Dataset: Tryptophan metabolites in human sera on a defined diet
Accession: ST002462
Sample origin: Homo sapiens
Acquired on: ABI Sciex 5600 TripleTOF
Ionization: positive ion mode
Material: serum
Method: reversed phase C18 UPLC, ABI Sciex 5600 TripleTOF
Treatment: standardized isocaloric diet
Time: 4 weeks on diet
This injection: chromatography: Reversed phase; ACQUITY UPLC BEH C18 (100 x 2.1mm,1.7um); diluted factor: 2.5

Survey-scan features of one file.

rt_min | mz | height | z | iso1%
3.45 | 220.203 | 1.7e2 | - | -
3.45 | 232.929 | 1.7e2 | - | -
3.45 | 85.106 | 1.5e2 | - | -
3.45 | 237.967 | 1.3e2 | - | -
3.45 | 227.963 | 1.2e2 | - | -
3.45 | 208.119 | 1.2e2 | - | -
3.45 | 81.040 | 9.8e1 | - | -
3.45 | 115.951 | 8.8e1 | - | -
3.45 | 113.143 | 8.6e1 | - | -
3.45 | 103.046 | 8.3e1 | - | -
3.45 | 102.063 | 8.2e1 | - | -
3.45 | 97.035 | 8.0e1 | - | -
3.45 | 171.014 | 7.1e1 | - | -
3.45 | 270.306 | 6.7e1 | - | -
3.45 | 105.080 | 5.6e1 | - | -
3.49 | 84.050 | 1.4e2 | - | -
3.49 | 197.935 | 9.7e1 | - | -
3.53 | 236.967 | 4.3e2 | - | -
3.53 | 127.050 | 2.5e2 | - | -
3.53 | 161.986 | 2.0e2 | - | -
3.53 | 221.141 | 1.9e2 | - | -
3.53 | 275.918 | 1.8e2 | - | -
3.53 | 116.081 | 1.5e2 | - | -
3.53 | 155.083 | 1.5e2 | - | -
3.53 | 258.122 | 1.5e2 | - | -
3.53 | 153.068 | 1.5e2 | - | -
3.53 | 171.163 | 1.3e2 | - | -
3.53 | 124.050 | 1.3e2 | - | -
3.53 | 130.097 | 1.1e2 | - | -
3.53 | 125.977 | 8.4e1 | - | -
3.53 | 139.052 | 8.2e1 | - | -
3.53 | 162.011 | 8.2e1 | - | -
3.53 | 138.000 | 7.6e1 | - | -
3.53 | 100.941 | 7.5e1 | - | -
3.53 | 123.128 | 7.1e1 | - | -
3.53 | 128.052 | 4.9e1 | - | -
3.57 | 195.932 | 3.7e2 | - | -
3.57 | 383.332 | 1.8e2 | - | -
3.57 | 371.356 | 9.5e1 | - | -
3.57 | 168.084 | 6.6e1 | - | -
3.61 | 185.004 | 1.3e2 | - | -
3.61 | 98.066 | 1.2e2 | - | -
3.61 | 90.514 | 1.0e2 | - | -
3.61 | 157.099 | 7.8e1 | - | -
3.64 | 143.092 | 6.7e1 | - | -
3.68 | 170.133 | 2.1e2 | - | -
3.68 | 108.054 | 1.8e2 | - | -
3.68 | 97.963 | 1.5e2 | - | -
3.68 | 141.082 | 1.2e2 | - | -
3.68 | 151.936 | 7.4e1 | - | -
3.68 | 131.129 | 6.9e1 | - | -
3.72 | 166.102 | 4.5e2 | - | -
3.72 | 107.058 | 1.3e2 | - | -
3.72 | 141.066 | 4.4e1 | - | -
3.72 | 56.015 | 3.6e1 | - | -
3.76 | 239.173 | 5.2e2 | - | -
3.76 | 369.393 | 3.2e2 | - | -
3.76 | 313.175 | 2.8e2 | - | -
3.76 | 341.133 | 2.7e2 | - | -
3.76 | 187.078 | 2.3e2 | - | -
3.76 | 153.142 | 2.3e2 | - | -
3.76 | 132.113 | 2.2e2 | - | -
3.76 | 136.934 | 2.2e2 | - | -
3.76 | 171.013 | 1.2e2 | - | -
3.76 | 201.976 | 9.8e1 | - | -
3.76 | 230.132 | 9.3e1 | - | -
3.76 | 84.951 | 7.7e1 | - | -
3.76 | 225.114 | 7.4e1 | - | -
3.76 | 209.141 | 6.6e1 | - | -
3.76 | 175.057 | 6.1e1 | - | -
3.76 | 186.168 | 5.2e1 | - | -
3.76 | 149.057 | 4.2e1 | - | -
3.80 | 288.933 | 8.4e1 | - | -
3.84 | 181.104 | 6.3e2 | - | -
3.84 | 195.121 | 5.2e2 | - | -
3.84 | 177.109 | 5.1e2 | - | -
3.84 | 195.934 | 4.6e2 | - | -
3.84 | 153.105 | 4.1e2 | - | -
3.84 | 135.092 | 2.9e2 | - | -
3.84 | 464.492 | 2.8e2 | - | -
3.84 | 123.065 | 2.5e2 | - | -
3.84 | 258.127 | 2.2e2 | - | -
3.84 | 270.918 | 2.1e2 | - | -
3.84 | 151.123 | 1.8e2 | - | -
3.84 | 128.080 | 1.7e2 | - | -
3.84 | 93.078 | 1.6e2 | - | -
3.84 | 110.068 | 1.6e2 | - | -
3.84 | 115.097 | 1.5e2 | - | -
3.84 | 96.052 | 1.5e2 | - | -
3.84 | 102.100 | 1.5e2 | - | -
3.84 | 110.970 | 1.3e2 | - | -
3.84 | 139.123 | 1.3e2 | - | -
3.84 | 104.079 | 1.1e2 | - | -
3.84 | 113.142 | 1.1e2 | - | -
3.84 | 121.074 | 1.1e2 | - | -
3.84 | 200.091 | 9.7e1 | - | -
3.84 | 125.107 | 8.4e1 | - | -
3.84 | 146.946 | 8.3e1 | - | -
3.84 | 130.019 | 6.2e1 | - | -
3.87 | 353.356 | 5.6e2 | 1 | 23
